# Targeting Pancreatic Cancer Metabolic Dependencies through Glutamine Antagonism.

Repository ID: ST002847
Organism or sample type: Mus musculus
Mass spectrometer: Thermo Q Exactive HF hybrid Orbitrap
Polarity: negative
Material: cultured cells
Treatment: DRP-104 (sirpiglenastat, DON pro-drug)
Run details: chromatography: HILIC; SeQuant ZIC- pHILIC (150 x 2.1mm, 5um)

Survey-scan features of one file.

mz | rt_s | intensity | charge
207.8293 | 87 | 3.2e4 | -
166.0150 | 90 | 8.2e4 | -
107.0349 | 90 | 6.5e4 | -
127.9831 | 90 | 6.3e4 | -
329.2873 | 90 | 4.6e4 | -
94.9627 | 90 | 4.5e4 | -
166.0909 | 92 | 5.0e4 | -
94.9956 | 92 | 2.7e4 | -
225.9077 | 93 | 3.8e4 | -
154.9463 | 97 | 1.0e5 | -
139.0058 | 100 | 1.0e5 | -
318.9483 | 100 | 2.8e4 | -
167.0567 | 103 | 1.5e5 | -
166.0161 | 103 | 3.3e4 | -
232.9238 | 103 | 2.8e4 | -
166.0923 | 105 | 8.8e4 | -
128.0352 | 105 | 6.0e4 | -
91.0367 | 105 | 4.7e4 | -
94.9962 | 105 | 4.6e4 | -
162.9591 | 105 | 3.4e4 | -
121.8758 | 105 | 2.8e4 | -
170.0198 | 106 | 1.6e5 | -
279.0088 | 106 | 4.2e4 | -
107.0349 | 107 | 8.0e4 | -
168.0492 | 109 | 1.2e5 | -
139.0058 | 109 | 1.0e5 | -
127.9824 | 109 | 6.1e4 | -
91.0049 | 109 | 4.3e4 | -
94.9624 | 109 | 4.2e4 | -
91.0362 | 109 | 3.7e4 | -
166.0136 | 110 | 6.9e4 | -
377.1409 | 111 | 4.8e4 | 1
355.0968 | 111 | 4.5e4 | -
129.0122 | 111 | 4.2e4 | -
317.0527 | 111 | 3.0e4 | -
121.8996 | 111 | 2.7e4 | -
91.0054 | 113 | 4.6e4 | -
94.9629 | 113 | 4.4e4 | -
121.8768 | 113 | 3.1e4 | -
78.0125 | 113 | 2.7e4 | -
